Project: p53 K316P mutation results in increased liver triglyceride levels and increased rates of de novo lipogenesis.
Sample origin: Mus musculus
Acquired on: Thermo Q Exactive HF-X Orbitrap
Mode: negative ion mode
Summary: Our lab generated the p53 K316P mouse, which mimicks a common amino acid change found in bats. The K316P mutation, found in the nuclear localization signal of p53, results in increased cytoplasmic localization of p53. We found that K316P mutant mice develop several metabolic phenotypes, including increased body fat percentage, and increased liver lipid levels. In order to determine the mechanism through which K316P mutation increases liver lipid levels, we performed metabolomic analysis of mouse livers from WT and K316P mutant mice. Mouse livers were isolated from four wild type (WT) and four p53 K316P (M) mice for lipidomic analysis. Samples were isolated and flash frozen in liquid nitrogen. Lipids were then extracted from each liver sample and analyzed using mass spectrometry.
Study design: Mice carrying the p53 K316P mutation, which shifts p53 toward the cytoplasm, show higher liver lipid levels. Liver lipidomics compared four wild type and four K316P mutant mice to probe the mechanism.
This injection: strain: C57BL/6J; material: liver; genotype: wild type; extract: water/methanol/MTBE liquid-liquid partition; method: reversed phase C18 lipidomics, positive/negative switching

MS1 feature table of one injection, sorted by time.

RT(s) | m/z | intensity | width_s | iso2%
333 | 331.000 | 8.5e4 | 12 | -
333 | 451.020 | 7.4e4 | 8 | -
334 | 278.987 | 7.8e4 | 25 | -
336 | 640.516 | 2.4e5 | 43 | -
336 | 494.326 | 1.9e5 | 11 | -
336 | 845.074 | 1.6e5 | 124 | -
336 | 339.007 | 9.2e4 | 18 | -
338 | 466.331 | 6.0e5 | 13 | -
338 | 463.290 | 3.1e5 | 14 | -
338 | 1216.830 | 1.2e5 | 51 | -
338 | 302.031 | 1.0e5 | 22 | -
338 | 297.244 | 9.9e4 | 5 | -
338 | 439.001 | 9.7e4 | 9 | -
338 | 862.524 | 7.6e4 | 6 | -
338 | 228.946 | 7.1e4 | 19 | -
339 | 1765.947 | 9.5e4 | 12 | -
339 | 361.010 | 8.8e4 | 19 | -
339 | 400.986 | 7.4e4 | 18 | -
340 | 542.090 | 1.2e5 | 59 | -
340 | 459.027 | 6.1e4 | 14 | -
341 | 284.020 | 1.3e5 | 41 | -
341 | 302.987 | 9.6e4 | 16 | -
341 | 449.004 | 9.5e4 | 7 | -
343 | 248.996 | 9.9e4 | 20 | -
343 | 861.601 | 9.1e4 | 10 | -
343 | 218.760 | 8.9e4 | 8 | -
344 | 1075.074 | 1.3e5 | 44 | -
344 | 415.002 | 1.0e5 | 12 | -
345 | 348.991 | 1.1e5 | 18 | -
345 | 683.043 | 1.1e5 | 8 | -
345 | 1265.980 | 1.1e5 | 9 | -
345 | 863.624 | 9.1e4 | 12 | -
345 | 282.982 | 8.8e4 | 23 | -
345 | 501.036 | 6.7e4 | 12 | -
346 | 862.594 | 3.5e5 | 15 | -
346 | 864.516 | 9.6e4 | 9 | -
346 | 326.989 | 8.6e4 | 13 | -
348 | 391.001 | 1.1e5 | 23 | -
348 | 336.991 | 1.0e5 | 64 | -
348 | 471.008 | 1.0e5 | 18 | -
348 | 320.998 | 9.3e4 | 14 | -
349 | 862.626 | 3.1e5 | 12 | -
349 | 314.988 | 1.4e5 | 56 | -
349 | 399.007 | 6.5e4 | 7 | -
350 | 638.501 | 1.6e5 | 29 | -
350 | 487.021 | 1.4e5 | 9 | -
350 | 350.989 | 1.3e5 | 28 | -
350 | 380.998 | 1.2e5 | 12 | -
350 | 433.011 | 8.1e4 | 14 | -
352 | 341.004 | 1.3e5 | 68 | -
352 | 505.012 | 1.2e5 | 32 | -
352 | 356.998 | 1.1e5 | 27 | -
352 | 467.014 | 1.0e5 | 13 | -
352 | 435.007 | 9.7e4 | 9 | -
352 | 378.981 | 8.4e4 | 16 | -
352 | 395.012 | 7.1e4 | 10 | -
353 | 381.232 | 2.4e5 | 17 | -
353 | 218.751 | 1.6e5 | 18 | -
353 | 423.007 | 1.5e5 | 85 | -
353 | 655.491 | 1.1e5 | 10 | -
353 | 481.011 | 1.1e5 | 16 | -
353 | 710.427 | 8.8e4 | 11 | -
354 | 353.201 | 5.7e5 | 20 | -
354 | 255.233 | 2.3e5 | 12 | -
354 | 312.173 | 2.3e5 | 10 | -
354 | 1799.117 | 1.7e5 | 15 | -
354 | 517.011 | 1.4e5 | 8 | -
354 | 418.995 | 1.3e5 | 11 | -
354 | 944.490 | 1.3e5 | 7 | -
354 | 396.992 | 1.3e5 | 25 | -
354 | 373.011 | 1.2e5 | 33 | -
354 | 350.126 | 1.2e5 | 19 | -
354 | 259.001 | 9.5e4 | 16 | -
354 | 468.992 | 9.2e4 | 24 | -
354 | 386.989 | 8.8e4 | 15 | -
354 | 355.020 | 8.7e4 | 13 | -
354 | 250.936 | 7.9e4 | 14 | -
354 | 385.011 | 6.7e4 | 8 | -
356 | 850.480 | 9.1e5 | 7 | 39
356 | 866.475 | 4.3e5 | 8 | 49
356 | 878.502 | 2.5e5 | 8 | -
356 | 877.501 | 2.5e5 | 10 | -
356 | 381.107 | 2.1e5 | 11 | -
356 | 669.460 | 1.9e5 | 66 | -
356 | 310.178 | 1.9e5 | 12 | -
356 | 421.227 | 1.8e5 | 12 | -
356 | 1201.838 | 1.7e5 | 134 | -
356 | 485.280 | 1.7e5 | 23 | -
356 | 279.164 | 1.6e5 | 15 | -
356 | 928.495 | 1.6e5 | 9 | -
356 | 656.524 | 1.4e5 | 13 | -
356 | 1185.836 | 1.2e5 | 6 | -
356 | 529.305 | 1.2e5 | 12 | -
356 | 319.000 | 1.2e5 | 11 | -
356 | 408.991 | 1.1e5 | 40 | -
356 | 338.210 | 8.6e4 | 8 | -
356 | 478.995 | 8.6e4 | 10 | -
356 | 352.985 | 8.6e4 | 11 | -
357 | 266.152 | 4.3e5 | 19 | -
357 | 267.144 | 1.7e5 | 16 | -
357 | 473.283 | 1.7e5 | 19 | -
357 | 365.164 | 1.2e5 | 10 | -
357 | 1216.833 | 1.1e5 | 14 | -
357 | 312.992 | 1.1e5 | 11 | -
357 | 403.001 | 1.0e5 | 7 | -
357 | 351.007 | 1.0e5 | 15 | -
357 | 454.037 | 9.9e4 | 24 | -
357 | 398.231 | 9.2e4 | 12 | -
357 | 346.995 | 9.1e4 | 26 | -
357 | 479.014 | 8.6e4 | 16 | -
359 | 294.183 | 2.1e5 | 18 | -
359 | 441.253 | 2.1e5 | 24 | -
359 | 451.001 | 1.4e5 | 42 | -
359 | 300.991 | 1.4e5 | 83 | -
359 | 372.991 | 1.3e5 | 12 | -
359 | 358.995 | 1.3e5 | 71 | -
359 | 370.995 | 1.2e5 | 71 | -
359 | 405.016 | 1.2e5 | 26 | -
359 | 490.996 | 1.1e5 | 20 | -
359 | 354.204 | 1.0e5 | 28 | -
359 | 343.001 | 1.0e5 | 12 | -
359 | 377.004 | 9.6e4 | 19 | -
359 | 290.987 | 8.8e4 | 11 | -
359 | 367.001 | 8.8e4 | 12 | -
360 | 525.018 | 1.4e5 | 29 | -
361 | 281.249 | 1.9e5 | 9 | -
361 | 407.122 | 1.7e5 | 8 | -
361 | 580.340 | 1.7e5 | 10 | -
361 | 257.005 | 1.3e5 | 43 | -
361 | 264.991 | 1.3e5 | 66 | -
361 | 519.027 | 1.2e5 | 16 | -
361 | 311.296 | 1.1e5 | 8 | -
361 | 445.011 | 1.0e5 | 32 | -
361 | 416.999 | 1.0e5 | 12 | -
361 | 374.989 | 9.8e4 | 19 | -
361 | 411.007 | 9.4e4 | 20 | -
361 | 382.995 | 8.4e4 | 10 | -
362 | 425.259 | 1.9e5 | 38 | -
362 | 492.991 | 1.7e5 | 69 | -
362 | 307.000 | 8.9e4 | 14 | -
362 | 420.992 | 8.3e4 | 14 | -
364 | 491.321 | 1.5e5 | 12 | -
364 | 444.088 | 1.5e5 | 8 | -
364 | 442.091 | 1.3e5 | 7 | -
364 | 461.005 | 1.3e5 | 22 | -
364 | 308.998 | 1.2e5 | 17 | -
364 | 360.991 | 1.0e5 | 8 | -
364 | 292.984 | 9.8e4 | 24 | -
364 | 268.986 | 8.2e4 | 19 | -
364 | 299.260 | 7.2e4 | 14 | -
365 | 536.373 | 1.2e6 | 12 | -
365 | 236.996 | 1.7e5 | 15 | -
365 | 452.037 | 1.5e5 | 101 | -
365 | 473.005 | 1.2e5 | 34 | -
365 | 529.031 | 1.1e5 | 9 | -
365 | 455.014 | 1.0e5 | 8 | -
365 | 329.004 | 9.8e4 | 20 | -
365 | 559.039 | 7.6e4 | 9 | -
366 | 437.023 | 1.2e5 | 36 | -
366 | 435.008 | 1.1e5 | 11 | -
368 | 587.016 | 8.4e4 | 12 | -
369 | 447.008 | 1.0e5 | 9 | -
369 | 213.014 | 8.2e4 | 11 | -
371 | 533.292 | 9.0e5 | 13 | -
371 | 550.283 | 6.3e5 | 13 | -
371 | 953.599 | 2.5e5 | 7 | -
371 | 523.264 | 2.0e5 | 7 | -
372 | 862.621 | 3.4e5 | 16 | -
372 | 601.280 | 1.3e5 | 12 | -
372 | 327.006 | 1.0e5 | 13 | -
372 | 470.989 | 8.5e4 | 8 | -
373 | 343.000 | 1.2e5 | 8 | -
374 | 639.533 | 1.4e5 | 21 | -
374 | 485.280 | 1.1e5 | 12 | -
374 | 391.001 | 1.1e5 | 13 | -
374 | 318.982 | 9.6e4 | 15 | -
374 | 710.426 | 9.3e4 | 8 | -
377 | 350.126 | 1.2e5 | 22 | -
377 | 800.487 | 1.1e5 | 7 | -
377 | 473.004 | 1.1e5 | 9 | -
379 | 1228.831 | 1.2e5 | 18 | -
379 | 1185.833 | 1.2e5 | 19 | -
379 | 326.989 | 8.7e4 | 13 | -
380 | 508.341 | 2.3e5 | 13 | -
380 | 302.220 | 1.8e5 | 14 | -
380 | 864.526 | 1.4e5 | 34 | -
380 | 469.029 | 9.0e4 | 7 | -
381 | 204.989 | 1.5e5 | 73 | -
381 | 331.022 | 1.3e5 | 52 | -
381 | 297.244 | 1.2e5 | 35 | -
381 | 368.998 | 1.1e5 | 25 | -
381 | 236.996 | 9.9e4 | 11 | -
381 | 500.999 | 9.5e4 | 9 | -
381 | 319.000 | 9.1e4 | 14 | -
381 | 410.989 | 7.2e4 | 14 | -
382 | 1216.830 | 1.3e5 | 31 | -
382 | 350.988 | 1.1e5 | 10 | -
382 | 218.756 | 1.1e5 | 14 | -
382 | 376.985 | 7.8e4 | 11 | -
384 | 1765.948 | 9.8e4 | 13 | -
384 | 629.504 | 9.0e4 | 11 | -
384 | 398.989 | 7.2e4 | 8 | -
384 | 457.010 | 6.3e4 | 7 | -
385 | 397.010 | 9.4e4 | 13 | -
385 | 259.001 | 7.9e4 | 10 | -
386 | 302.207 | 1.7e5 | 18 | -
386 | 459.027 | 9.2e4 | 18 | -
386 | 458.989 | 8.8e4 | 13 | -
387 | 455.014 | 1.0e5 | 30 | -
387 | 382.995 | 9.6e4 | 9 | -
389 | 282.981 | 1.2e5 | 31 | -
389 | 329.003 | 8.7e4 | 12 | -
390 | 467.320 | 2.6e5 | 10 | -
390 | 454.036 | 1.2e5 | 52 | -
390 | 375.007 | 1.1e5 | 26 | -
390 | 435.007 | 9.6e4 | 14 | -
390 | 302.988 | 9.3e4 | 10 | -
390 | 405.016 | 8.5e4 | 19 | -
391 | 1134.752 | 2.4e5 | 46 | -
391 | 278.987 | 1.3e5 | 22 | -
391 | 710.426 | 9.5e4 | 13 | -
393 | 862.622 | 3.4e5 | 22 | -
393 | 804.508 | 1.8e5 | 11 | -
393 | 1198.819 | 1.1e5 | 13 | -
393 | 418.995 | 9.8e4 | 11 | -
393 | 336.991 | 9.0e4 | 16 | -
394 | 479.321 | 1.2e6 | 12 | -
394 | 762.536 | 6.7e5 | 8 | -
394 | 653.465 | 1.8e5 | 12 | -
394 | 505.011 | 7.9e4 | 8 | -
394 | 361.010 | 7.9e4 | 16 | -
395 | 413.004 | 1.3e5 | 23 | -
395 | 392.998 | 1.1e5 | 9 | -
395 | 235.926 | 9.0e4 | 38 | -
395 | 481.011 | 7.4e4 | 7 | -
397 | 863.544 | 3.3e5 | 11 | -
397 | 373.010 | 1.3e5 | 17 | -
397 | 485.280 | 1.2e5 | 8 | -
397 | 307.000 | 1.2e5 | 33 | -
397 | 324.991 | 1.1e5 | 25 | -
397 | 1265.980 | 1.1e5 | 25 | -
397 | 376.986 | 9.9e4 | 20 | -
397 | 433.010 | 9.7e4 | 17 | -
398 | 863.598 | 1.6e5 | 25 | -
398 | 379.000 | 1.5e5 | 16 | -
398 | 492.991 | 1.1e5 | 31 | -
398 | 439.001 | 1.1e5 | 9 | -
398 | 380.997 | 9.5e4 | 41 | -
398 | 296.997 | 8.7e4 | 12 | -
399 | 915.601 | 3.0e5 | 10 | -
399 | 386.989 | 1.1e5 | 15 | -
399 | 469.029 | 1.0e5 | 15 | -
399 | 403.002 | 8.4e4 | 19 | -
399 | 355.000 | 7.5e4 | 12 | -
401 | 447.008 | 1.1e5 | 20 | -
401 | 425.023 | 8.4e4 | 8 | -
401 | 397.011 | 7.8e4 | 11 | -
402 | 843.067 | 1.3e5 | 8 | -
402 | 1765.945 | 1.2e5 | 19 | -
402 | 789.473 | 1.2e5 | 13 | -
402 | 248.996 | 1.1e5 | 50 | -
402 | 401.005 | 7.5e4 | 9 | -
403 | 284.020 | 1.0e5 | 29 | -
403 | 425.004 | 8.2e4 | 18 | -
404 | 331.022 | 1.0e5 | 19 | -
404 | 444.992 | 9.4e4 | 9 | -
404 | 1228.830 | 9.4e4 | 13 | -
404 | 436.986 | 8.4e4 | 19 | -
404 | 319.000 | 7.8e4 | 9 | -
406 | 445.010 | 1.1e5 | 15 | -
406 | 453.017 | 9.9e4 | 17 | -
406 | 398.989 | 9.0e4 | 14 | -
407 | 803.533 | 1.6e5 | 12 | -
407 | 396.991 | 9.3e4 | 53 | -
408 | 839.489 | 1.3e6 | 12 | 14
408 | 428.998 | 9.1e4 | 14 | -
408 | 368.997 | 8.0e4 | 9 | -
410 | 463.001 | 1.2e5 | 16 | -
410 | 403.001 | 7.6e4 | 8 | -
411 | 492.346 | 2.9e5 | 8 | -
411 | 497.096 | 1.4e5 | 59 | -
411 | 338.988 | 9.3e4 | 16 | -
411 | 485.005 | 7.6e4 | 11 | -
413 | 452.998 | 1.2e5 | 41 | -
413 | 373.010 | 9.3e4 | 14 | -
413 | 327.006 | 9.1e4 | 24 | -
413 | 392.997 | 8.8e4 | 12 | -
413 | 467.014 | 8.1e4 | 11 | -
414 | 391.001 | 1.2e5 | 29 | -
414 | 278.987 | 1.1e5 | 16 | -
414 | 302.031 | 9.0e4 | 12 | -
415 | 324.991 | 9.8e4 | 8 | -
415 | 415.001 | 9.7e4 | 14 | -
416 | 842.556 | 1.2e5 | 6 | -
418 | 493.336 | 5.8e5 | 10 | -
418 | 346.178 | 2.5e5 | 11 | -
418 | 1217.836 | 9.5e4 | 11 | -
419 | 366.981 | 7.4e4 | 12 | -
420 | 494.362 | 5.2e5 | 9 | -
420 | 492.991 | 1.4e5 | 9 | -
420 | 864.543 | 1.3e5 | 9 | -
420 | 862.541 | 1.3e5 | 5 | -
420 | 401.004 | 1.2e5 | 8 | -
420 | 437.004 | 9.5e4 | 12 | -
421 | 778.504 | 2.2e5 | 12 | -
421 | 298.994 | 1.1e5 | 71 | -
421 | 445.011 | 1.0e5 | 5 | -
421 | 883.476 | 1.0e5 | 13 | -
423 | 818.557 | 1.5e5 | 12 | -
423 | 347.013 | 1.4e5 | 42 | -
423 | 250.995 | 1.2e5 | 9 | -
423 | 284.020 | 1.1e5 | 9 | -
423 | 418.994 | 1.1e5 | 26 | -
424 | 680.035 | 1.1e5 | 7 | -
425 | 379.001 | 1.4e5 | 21 | -
425 | 425.258 | 9.2e4 | 20 | -
427 | 331.021 | 1.3e5 | 13 | -
427 | 750.536 | 1.3e5 | 10 | -
428 | 1800.120 | 2.6e5 | 25 | -
428 | 1091.755 | 1.9e5 | 112 | -
428 | 350.989 | 1.4e5 | 62 | -
428 | 320.998 | 1.2e5 | 20 | -
428 | 417.016 | 8.2e4 | 8 | -
429 | 218.749 | 2.3e5 | 18 | -
429 | 452.037 | 1.4e5 | 54 | -
429 | 297.244 | 1.1e5 | 21 | -
429 | 344.997 | 1.0e5 | 17 | -
429 | 257.004 | 9.2e4 | 33 | -
431 | 525.018 | 1.6e5 | 53 | -
431 | 361.010 | 1.3e5 | 17 | -
432 | 1001.479 | 6.6e5 | 11 | -
432 | 964.422 | 6.5e5 | 11 | 53
432 | 923.463 | 5.9e5 | 11 | 39
432 | 950.481 | 5.5e5 | 11 | -
432 | 1732.012 | 4.3e5 | 4 | -
432 | 1069.465 | 3.7e5 | 9 | -
432 | 955.398 | 2.9e5 | 9 | -
432 | 1734.015 | 2.3e5 | 7 | -
432 | 954.391 | 1.9e5 | 10 | -
432 | 995.462 | 1.8e5 | 9 | -
432 | 1033.415 | 1.8e5 | 10 | -
432 | 505.011 | 1.8e5 | 33 | -
432 | 421.010 | 1.6e5 | 14 | -
432 | 304.984 | 1.6e5 | 116 | -
432 | 413.004 | 1.4e5 | 48 | -
432 | 449.004 | 1.3e5 | 17 | -
432 | 264.991 | 1.3e5 | 22 | -
432 | 348.991 | 1.1e5 | 15 | -
432 | 483.008 | 1.0e5 | 13 | -
432 | 457.010 | 9.7e4 | 45 | -
432 | 431.013 | 9.0e4 | 11 | -
434 | 791.488 | 1.0e6 | 21 | 14
434 | 473.283 | 2.0e5 | 9 | -
434 | 406.995 | 1.5e5 | 13 | -
434 | 455.014 | 1.5e5 | 37 | -
434 | 440.999 | 1.4e5 | 100 | -
434 | 339.007 | 1.2e5 | 26 | -
435 | 779.628 | 1.8e5 | 17 | -
435 | 485.280 | 1.5e5 | 14 | -
435 | 498.043 | 1.5e5 | 16 | -
435 | 397.010 | 1.4e5 | 7 | -
435 | 487.020 | 1.1e5 | 23 | -
435 | 308.998 | 1.0e5 | 16 | -
437 | 673.394 | 1.8e5 | 6 | -
437 | 300.991 | 1.5e5 | 13 | -
437 | 340.203 | 1.5e5 | 16 | -
437 | 340.984 | 1.3e5 | 19 | -
437 | 336.991 | 1.2e5 | 17 | -
437 | 752.608 | 1.1e5 | 7 | -
437 | 425.023 | 1.1e5 | 11 | -
437 | 398.988 | 9.8e4 | 23 | -
438 | 605.407 | 1.3e6 | 10 | 9
438 | 1068.617 | 2.4e5 | 8 | -
438 | 312.172 | 1.6e5 | 21 | -
438 | 411.134 | 1.5e5 | 7 | -
438 | 267.144 | 1.5e5 | 25 | -
438 | 341.004 | 1.4e5 | 44 | -
438 | 310.178 | 1.4e5 | 21 | -
438 | 389.005 | 1.0e5 | 8 | -
439 | 283.264 | 3.3e5 | 13 | -
439 | 862.587 | 3.1e5 | 28 | -
439 | 409.137 | 2.4e5 | 8 | -
439 | 766.623 | 2.1e5 | 11 | -
439 | 430.995 | 1.6e5 | 17 | -
439 | 374.989 | 1.3e5 | 21 | -
439 | 434.988 | 1.2e5 | 13 | -
439 | 435.007 | 1.2e5 | 10 | -
439 | 380.997 | 1.1e5 | 7 | -
439 | 276.991 | 1.0e5 | 12 | -
439 | 399.006 | 1.0e5 | 20 | -
439 | 314.987 | 9.4e4 | 10 | -
441 | 624.426 | 4.5e5 | 8 | -
441 | 216.989 | 1.6e5 | 20 | -
441 | 458.988 | 1.2e5 | 10 | -
441 | 499.020 | 9.3e4 | 10 | -
442 | 767.488 | 7.9e5 | 10 | -
442 | 564.404 | 3.3e5 | 8 | -
442 | 425.259 | 1.3e5 | 18 | -
442 | 387.025 | 1.2e5 | 8 | -
442 | 864.529 | 1.2e5 | 13 | -
